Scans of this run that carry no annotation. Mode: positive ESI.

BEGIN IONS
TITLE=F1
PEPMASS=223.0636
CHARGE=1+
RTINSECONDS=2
104.0530 17
118.9202 17
124.0620 19
156.1969 18
171.0169 17
206.1781 20
209.0130 100
END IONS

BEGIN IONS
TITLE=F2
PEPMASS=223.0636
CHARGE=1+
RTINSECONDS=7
51.0252 20
56.9647 18
57.9378 16
69.0364 19
120.8737 17
169.8525 15
194.9664 17
209.0135 100
END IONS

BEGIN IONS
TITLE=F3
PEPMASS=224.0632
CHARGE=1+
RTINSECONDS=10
62.9301 53
119.1327 48
132.9310 44
200.9695 57
209.0130 100
END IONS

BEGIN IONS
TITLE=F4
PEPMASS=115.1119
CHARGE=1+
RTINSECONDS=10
64.9466 6
69.9940 5
90.9485 10
91.0577 100
92.0576 7
93.0373 8
96.9959 10
108.9593 8
END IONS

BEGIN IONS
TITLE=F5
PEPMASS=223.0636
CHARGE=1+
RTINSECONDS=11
81.9277 21
95.9837 20
103.9185 24
118.9339 21
119.9258 20
124.1568 21
136.0567 21
182.2280 22
196.1447 21
201.2051 28
206.0562 27
209.0135 100
END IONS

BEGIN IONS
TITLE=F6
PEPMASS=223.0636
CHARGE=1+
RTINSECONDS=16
65.9754 16
83.0825 15
112.8521 14
139.8629 18
178.9501 16
204.9389 15
209.0117 100
END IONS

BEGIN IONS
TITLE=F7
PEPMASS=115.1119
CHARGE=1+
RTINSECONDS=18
56.9608 5
81.0009 10
83.1110 5
84.9717 5
90.9486 22
91.0577 100
91.9685 5
92.0581 6
95.0166 8
96.9958 10
108.9588 7
113.1357 5
END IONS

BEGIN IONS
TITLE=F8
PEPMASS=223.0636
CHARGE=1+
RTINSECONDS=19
61.9486 90
74.0104 80
91.0582 100
198.1282 81
END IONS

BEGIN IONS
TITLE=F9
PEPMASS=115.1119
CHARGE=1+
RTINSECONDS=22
81.0009 10
85.9961 4
90.9484 18
91.0220 5
91.0582 100
93.0374 8
95.0166 8
96.9957 16
109.8661 5
END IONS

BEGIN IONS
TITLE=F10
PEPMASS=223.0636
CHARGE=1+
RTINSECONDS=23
72.9502 87
74.9938 90
115.8778 89
121.9742 88
149.0243 100
166.1430 99
END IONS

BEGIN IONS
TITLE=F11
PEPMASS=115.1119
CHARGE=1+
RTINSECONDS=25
81.0009 9
90.9486 23
91.0576 100
95.0166 14
96.9958 9
104.8962 4
END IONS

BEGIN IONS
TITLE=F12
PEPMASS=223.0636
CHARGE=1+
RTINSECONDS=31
81.0590 17
84.9603 32
124.9018 17
130.0254 16
209.0132 100
END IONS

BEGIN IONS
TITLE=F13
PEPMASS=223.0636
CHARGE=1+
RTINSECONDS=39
56.2819 15
57.8083 18
61.9282 16
79.9094 18
99.3462 17
110.2915 17
164.5501 19
173.5242 92
181.7284 16
209.0139 100
211.3129 21
END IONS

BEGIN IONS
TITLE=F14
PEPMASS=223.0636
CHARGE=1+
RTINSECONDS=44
51.5033 16
52.0624 21
61.5574 15
71.3805 16
80.8182 15
87.4683 14
92.1251 19
101.7856 16
103.4016 14
173.5215 100
187.6141 17
END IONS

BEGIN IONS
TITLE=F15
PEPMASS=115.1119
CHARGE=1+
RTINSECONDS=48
57.9845 6
90.9486 23
91.0583 100
95.0168 11
96.9958 9
END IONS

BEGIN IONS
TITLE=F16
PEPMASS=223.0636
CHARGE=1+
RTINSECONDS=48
70.9773 15
91.0579 18
177.0929 16
209.0134 100
END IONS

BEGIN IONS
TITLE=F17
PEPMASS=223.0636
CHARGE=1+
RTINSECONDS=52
68.9558 23
69.9606 21
88.9310 22
112.8843 21
122.8887 21
149.0249 26
191.0017 28
209.0135 100
END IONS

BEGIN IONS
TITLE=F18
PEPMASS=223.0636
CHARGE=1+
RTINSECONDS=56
59.0677 18
158.9370 18
209.0138 100
215.0608 23
END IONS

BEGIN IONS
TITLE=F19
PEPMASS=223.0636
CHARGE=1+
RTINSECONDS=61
80.3833 18
92.8414 18
128.8000 19
151.2946 17
173.5214 100
185.0042 17
209.0128 60
END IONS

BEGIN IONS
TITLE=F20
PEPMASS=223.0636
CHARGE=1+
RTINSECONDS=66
75.0624 23
158.1323 22
187.1349 24
209.0135 100
END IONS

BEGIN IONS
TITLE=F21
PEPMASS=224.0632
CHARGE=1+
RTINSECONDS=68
81.8838 62
84.9379 53
91.0580 74
116.0569 68
170.8703 47
206.0489 52
209.0134 100
END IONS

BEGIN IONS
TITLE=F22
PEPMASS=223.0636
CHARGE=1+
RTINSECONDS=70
69.9049 21
161.1769 22
196.9552 21
197.9995 23
209.0130 100
END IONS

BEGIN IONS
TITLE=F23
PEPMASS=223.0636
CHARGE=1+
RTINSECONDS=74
62.0891 32
78.0269 36
84.8913 37
91.0587 46
99.0419 40
105.1186 37
107.0002 37
209.0131 100
END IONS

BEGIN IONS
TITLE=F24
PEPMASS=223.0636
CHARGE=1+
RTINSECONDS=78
53.9533 20
60.9023 25
113.8690 20
144.0770 19
179.1112 20
208.0305 23
209.0136 100
END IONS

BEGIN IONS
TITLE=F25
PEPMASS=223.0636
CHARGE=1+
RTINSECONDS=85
55.0733 22
126.0214 18
188.7761 17
209.0131 100
END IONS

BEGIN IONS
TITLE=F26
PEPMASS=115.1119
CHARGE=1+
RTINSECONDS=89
79.0217 6
81.0007 11
90.9486 24
91.0582 100
95.0166 11
96.9960 8
108.9591 20
END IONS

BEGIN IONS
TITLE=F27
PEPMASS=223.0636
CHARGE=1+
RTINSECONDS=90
71.0708 17
73.0590 17
109.0717 20
209.0130 100
END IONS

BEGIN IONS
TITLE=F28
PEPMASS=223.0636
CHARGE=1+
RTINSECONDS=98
90.0006 19
92.1039 19
123.9138 21
153.8978 18
170.0115 21
209.0133 100
END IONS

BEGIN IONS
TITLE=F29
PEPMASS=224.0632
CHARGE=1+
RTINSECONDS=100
51.2100 12
51.9088 11
55.2729 12
89.5855 13
102.4685 14
102.8298 12
150.4899 14
156.0493 12
173.5233 100
193.5840 13
205.6213 13
209.0129 25
END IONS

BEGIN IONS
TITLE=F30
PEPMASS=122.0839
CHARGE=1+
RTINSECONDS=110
84.9600 100
91.0548 4
95.0500 20
100.0189 4
102.9710 7
105.0705 5
107.0606 52
122.0849 6
END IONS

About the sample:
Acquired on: Thermo Fusion
This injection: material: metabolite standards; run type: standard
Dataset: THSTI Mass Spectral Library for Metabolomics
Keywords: metabolomics, standards
